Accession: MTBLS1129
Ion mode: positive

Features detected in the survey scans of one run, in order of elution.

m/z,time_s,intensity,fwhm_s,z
175.048,70,2.7e3,4,-
236.073,71,1.9e4,3,-
255.945,73,1.0e4,3,-
239.966,74,4.2e3,6,-
290.086,75,1.8e4,5,1
236.073,76,1.9e4,2,-
348.069,76,1.2e4,6,1
325.919,77,3.0e3,72,-
257.979,77,1.3e4,9,-
291.964,77,3.8e3,35,-
271.913,77,2.9e3,3,-
110.009,78,1.6e4,77,-
218.145,78,1.5e4,4,-
239.966,78,4.0e3,2,-
308.955,78,3.4e3,21,-
344.874,78,2.6e3,29,-
200.995,79,2.7e3,52,-
316.051,79,4.1e3,120,-
255.000,80,4.9e3,18,-
218.974,80,3.0e3,11,-
230.893,80,2.7e3,3,-
159.969,80,1.4e4,77,-
241.995,80,3.0e3,2,-
226.154,80,2.7e3,5,-
272.933,80,4.6e3,17,-
182.985,80,2.9e3,59,-
236.073,81,2.1e4,4,-
215.092,81,6.8e3,135,-
282.907,81,3.0e3,21,-
236.989,81,2.7e3,3,-
271.920,81,2.6e3,3,-
255.942,83,9.6e3,3,-
126.994,83,3.1e3,3,-
255.945,86,8.2e3,3,-
194.152,87,4.6e3,4,-
258.133,87,4.0e3,6,-
306.081,87,8.0e3,7,-
257.975,88,9.7e3,1,-
574.161,88,6.2e3,5,1
284.099,88,6.0e3,7,1
337.063,88,4.9e3,7,-
193.004,88,1.0e4,6,-
269.086,88,9.0e3,6,1
237.989,88,6.7e3,7,-
154.022,88,6.4e3,6,2
369.013,88,4.6e3,6,-
396.099,88,4.4e3,6,-
371.051,88,1.8e4,6,1
159.027,88,1.6e4,9,-
412.077,88,1.6e4,7,-
429.067,88,1.2e4,7,-
119.035,88,1.2e4,7,-
621.120,88,9.2e3,4,1
388.040,88,5.4e3,6,-
229.155,88,4.4e3,6,-
216.017,88,3.4e3,3,-
499.984,88,3.2e3,5,-
183.540,88,2.7e3,7,-
482.998,89,8.6e3,7,1
638.112,89,8.4e3,5,1
370.028,89,6.1e3,6,-
205.021,89,5.1e3,7,-
422.104,89,4.7e3,4,2
413.086,89,4.2e3,6,-
234.028,89,2.9e3,7,-
501.008,89,2.9e3,6,-
239.966,91,3.3e3,3,-
88.953,91,2.0e4,1,-
141.000,91,1.8e4,1,-
77.038,91,1.1e4,2,-
198.941,91,1.1e4,2,-
194.156,91,9.5e3,3,-
100.113,91,8.5e3,1,-
318.879,91,8.1e3,2,-
350.837,91,7.9e3,1,-
280.098,91,6.8e3,2,-
368.848,91,4.7e3,2,-
177.953,92,5.2e3,46,-
279.907,92,2.7e3,7,-
257.979,93,1.2e4,2,-
254.997,93,3.9e3,2,-
263.928,93,3.0e3,29,-
236.989,93,2.8e3,4,-
111.010,93,2.9e3,76,-
274.965,94,5.2e3,35,-
275.990,94,2.9e3,4,-
298.043,94,5.1e3,47,-
255.945,96,9.7e3,7,-
218.974,96,3.0e3,7,-
257.979,97,1.2e4,2,-
275.984,97,3.0e3,2,-
236.992,97,2.7e3,2,-
239.969,98,3.9e3,2,-
216.089,98,2.8e3,6,-
308.957,99,3.9e3,9,-
112.006,99,2.7e3,44,-
279.907,99,2.8e3,6,-
236.989,100,3.1e3,3,-
157.104,100,2.7e3,4,-
272.936,100,4.4e3,5,-
255.942,100,9.6e3,5,-
255.945,101,9.7e3,2,-
189.053,101,2.6e3,19,-
130.017,102,4.3e3,70,-
291.964,102,3.8e3,23,-
185.559,102,3.8e3,52,-
258.979,102,2.6e3,15,-
147.989,102,3.5e3,60,-
187.056,103,1.3e4,53,1
108.536,103,5.3e3,51,-
204.045,103,4.5e3,23,-
338.948,103,4.0e3,50,-
289.927,103,5.9e3,52,-
274.965,103,5.4e3,11,-
158.961,103,4.5e3,8,-
290.944,103,1.3e4,43,-
255.000,103,5.0e3,12,-
357.079,104,3.7e3,73,-
257.975,104,1.4e4,14,-
263.928,104,3.3e3,16,-
279.907,104,2.8e3,9,-
118.122,104,1.0e4,49,-
308.953,104,3.9e3,8,-
203.034,105,2.2e4,53,-
162.007,105,6.3e3,73,-
239.966,105,4.1e3,13,-
220.023,105,1.4e4,23,-
334.026,105,3.0e3,4,-
79.018,106,1.2e4,53,-
134.117,106,2.1e4,8,1
275.984,106,3.4e3,4,-
160.987,106,1.7e4,63,-
291.057,106,1.3e4,2,-
159.027,106,7.1e3,5,-
293.073,106,2.7e3,4,-
172.999,107,2.9e3,7,-
920.273,108,4.7e3,3,2
290.944,108,1.2e4,6,-
350.659,108,5.5e3,3,2
258.133,108,3.8e3,9,1
453.119,108,3.4e3,4,-
236.989,109,3.0e3,4,-
258.130,109,4.0e3,6,-
297.106,109,6.3e3,3,-
255.945,109,1.2e4,5,-
239.966,109,4.5e3,7,-
385.223,109,3.2e3,3,2
385.228,110,2.8e3,3,-
357.082,110,2.8e3,3,-
272.933,110,4.6e3,13,-
246.206,110,4.6e3,2,-
470.575,110,2.9e3,2,2
594.301,110,2.9e3,3,1
165.049,111,3.7e3,3,-
603.262,111,3.5e3,3,1
321.109,111,3.3e3,2,2
308.959,111,3.0e3,4,-
167.012,111,8.8e3,25,-
383.009,112,2.9e3,4,-
668.029,112,1.0e4,3,-
334.519,112,6.9e3,2,-
338.047,112,6.2e3,2,2
388.010,112,6.0e3,2,2
375.550,112,4.4e3,2,2
330.059,112,3.2e3,6,-
542.068,112,2.0e4,2,1
327.060,112,1.8e4,2,2
653.111,112,1.8e4,2,1
355.038,112,1.6e4,2,2
112.050,112,1.6e4,3,-
136.062,112,1.5e4,3,-
652.061,112,4.8e3,3,-
397.015,112,4.7e3,2,2
268.103,112,4.6e3,3,-
375.554,112,4.3e3,2,2
367.563,112,3.0e3,2,2
252.107,112,2.9e3,4,-
556.005,113,6.0e3,2,-
124.086,113,3.7e3,6,-
669.106,113,2.1e4,2,1
153.039,113,1.8e4,2,-
354.030,113,1.6e4,2,2
307.063,113,1.1e4,2,-
335.057,113,6.0e3,2,2
247.167,113,4.2e3,5,-
518.056,113,4.2e3,2,-
363.034,113,3.3e3,2,-
454.182,113,3.2e3,3,-
479.580,113,1.8e4,2,2
517.529,113,4.1e3,2,-
707.053,113,3.9e3,3,-
490.574,113,3.9e3,2,2
498.556,114,1.1e4,2,2
487.579,114,4.0e3,3,2
506.547,114,3.1e3,2,2
263.071,114,1.9e4,4,1
487.039,114,4.2e3,3,-
377.051,114,3.2e3,3,-
468.068,114,2.8e3,5,2
654.096,114,1.5e4,2,1
131.049,114,1.0e4,2,-
234.059,114,7.8e3,3,1
245.061,114,6.0e3,3,-
692.047,114,4.0e3,3,-
346.526,114,4.0e3,3,-
486.284,114,3.8e3,2,2
210.051,114,3.7e3,3,-
534.191,114,3.0e3,2,-
467.081,114,2.6e3,2,-
120.336,114,2.1e4,2,-
102.046,114,1.4e4,3,-
267.029,114,1.3e4,3,-
333.992,114,1.3e4,3,-
91.054,114,1.3e4,3,1
119.072,114,1.1e4,3,-
204.035,114,9.5e3,2,-
302.001,114,9.0e3,3,-
188.065,114,8.1e3,3,-
234.062,114,7.4e3,3,1
93.070,114,7.3e3,3,1
453.064,114,6.6e3,2,1
572.137,114,6.2e3,2,-
77.038,114,5.8e3,3,-
272.021,114,4.9e3,3,-
391.093,114,4.7e3,2,-
352.001,114,4.2e3,3,-
117.056,114,3.8e3,3,-
233.552,114,3.2e3,2,-
655.096,114,3.1e3,3,1
222.043,114,2.7e3,3,-
310.175,115,4.1e3,7,-
339.067,115,3.6e3,4,-
279.092,115,7.1e3,92,-
491.582,115,5.6e3,3,2
550.115,115,5.5e3,2,-
281.113,115,3.9e3,3,-
100.075,115,3.7e3,3,-
294.536,115,2.6e3,2,-
363.554,115,6.6e3,2,3
439.596,115,6.0e3,2,-
544.828,115,5.2e3,2,2
458.571,115,3.9e3,2,-
314.181,115,2.8e3,2,-
589.143,116,8.9e3,2,1
306.051,116,8.3e3,2,-
573.144,116,7.5e3,2,1
314.048,116,3.5e3,2,-
480.072,116,3.1e3,3,-
592.615,116,2.8e3,3,-
447.058,116,2.7e3,2,-
462.101,116,5.1e3,2,-
367.151,116,1.6e4,3,1
617.203,116,8.1e3,2,-
298.115,116,8.1e3,1,-
440.090,116,5.2e3,2,2
385.716,116,2.7e3,2,2
483.270,117,4.6e3,2,-
472.283,117,4.3e3,2,2
459.067,117,3.4e3,3,-
600.606,117,3.1e3,2,-
587.620,117,3.7e3,2,3
440.968,117,3.6e3,3,2
441.217,117,3.4e3,2,2
467.059,117,3.3e3,2,2
448.086,117,3.2e3,2,-
285.169,117,7.2e3,2,2
392.712,117,4.4e3,2,2
381.721,117,3.6e3,2,-
478.575,117,2.7e3,2,-
262.083,118,7.3e3,2,-
398.178,118,2.8e3,2,-
342.164,118,2.7e3,2,-
263.596,118,1.2e4,2,2
612.074,118,2.9e3,4,-
574.129,119,1.5e4,2,1
306.541,119,6.3e3,2,2
236.070,119,6.0e3,19,-
315.547,119,2.9e3,2,-
305.087,119,7.0e3,2,-
590.127,119,4.5e3,2,1
328.693,119,4.4e3,3,2
452.097,119,3.3e3,2,-
552.739,119,3.3e3,2,2
465.708,119,3.1e3,2,2
265.080,119,1.0e4,2,-
509.219,119,9.6e3,2,2
487.237,119,5.6e3,2,2
408.222,119,5.0e3,2,-
498.229,119,3.8e3,2,2
534.215,119,3.5e3,2,2
523.227,119,3.5e3,2,2
520.209,119,3.2e3,2,2
256.177,119,2.9e3,2,-
298.043,120,4.0e3,17,-
407.210,120,3.2e3,2,3
370.204,120,3.1e3,2,3
271.916,120,3.1e3,3,-
546.805,120,5.9e3,2,-
601.765,120,3.1e3,2,2
255.000,120,2.9e3,6,-
88.954,121,2.0e4,1,-
318.879,121,9.4e3,1,-
88.023,121,7.7e3,6,-
404.937,121,7.7e3,2,-
350.836,121,7.6e3,2,-
194.153,121,7.5e3,37,-
77.039,121,7.0e3,2,-
299.047,121,6.6e3,1,-
100.112,121,6.2e3,1,-
280.098,121,5.1e3,3,-
368.847,121,4.8e3,2,-
458.859,121,4.1e3,3,-
297.923,121,4.0e3,2,-
101.950,121,3.7e3,10,-
257.975,121,1.2e4,35,-
381.701,121,7.5e3,2,-
275.983,121,2.7e3,5,-
374.876,121,2.7e3,2,-
272.933,122,6.2e3,7,-
370.729,122,2.8e3,2,-
218.974,122,2.7e3,14,-
315.676,122,1.1e4,3,2
326.145,122,3.3e3,2,-
334.654,122,3.0e3,2,-
427.222,122,5.7e3,2,2
258.133,122,3.5e3,8,-
236.073,123,5.3e3,16,-
201.123,123,2.8e3,3,-
271.920,123,3.0e3,1,-
337.196,123,2.9e3,4,2
472.240,123,1.6e4,2,1
247.128,123,7.6e3,2,1
273.061,123,3.1e3,2,-
137.044,123,3.0e3,2,-
255.598,124,2.9e3,2,-
241.999,124,2.6e3,5,-
276.181,124,3.6e3,2,-
295.128,124,8.7e3,2,-
360.201,125,6.8e3,3,3
236.989,125,2.7e3,3,-
436.686,125,2.6e3,2,-
255.945,125,1.6e4,10,-
417.714,125,8.0e3,2,2
318.169,125,7.2e3,2,2
299.091,127,2.7e3,2,-
220.117,127,1.9e4,2,-
195.121,127,1.1e4,2,-
233.077,127,7.9e3,2,-
201.128,127,3.6e3,3,-
242.097,127,5.5e3,2,-
352.148,128,3.9e3,2,-
384.115,128,2.2e4,2,1
409.171,129,8.4e3,2,1
425.681,129,3.1e3,2,-
424.192,129,8.7e3,2,2
450.260,129,5.2e3,2,2
494.853,129,3.1e3,3,-
347.850,129,2.8e3,2,-
461.248,129,2.8e3,2,-
202.013,129,6.4e3,114,-
201.122,129,5.9e3,2,-
533.256,129,4.2e3,2,1
229.118,129,4.1e3,3,-
495.057,129,4.0e3,2,-
137.058,129,3.8e3,2,-
136.074,129,3.3e3,2,-
618.566,129,2.9e3,3,-
218.974,130,2.9e3,30,-
118.122,130,6.4e3,22,-
195.963,130,3.3e3,17,-
220.023,130,6.3e3,29,-
431.533,130,3.7e3,2,3
241.995,131,2.7e3,8,-
218.151,131,5.7e3,83,1
176.554,132,3.5e3,316,-
343.126,132,3.4e3,2,-
612.819,132,3.1e3,2,2
258.133,132,3.0e3,2,-
408.881,132,7.9e3,3,3
207.110,132,4.2e3,2,-
378.210,132,4.1e3,2,2
201.042,132,4.9e3,2,-
139.018,132,1.3e4,117,-
482.703,132,6.6e3,2,2
341.777,132,2.9e3,2,-
454.191,132,2.8e3,2,-
426.971,132,2.8e3,2,2
493.693,132,2.8e3,2,-
460.720,133,3.2e3,2,2
543.274,133,4.2e3,2,-
646.320,133,2.9e3,3,2
255.945,133,1.8e4,7,-
297.169,133,1.5e4,2,2
334.159,133,7.4e3,3,1
254.138,133,5.0e3,2,-
173.079,133,3.8e3,3,-
195.062,133,3.0e3,2,-
366.210,134,5.6e3,3,-
472.756,134,1.4e4,2,2
384.184,134,8.2e3,2,2
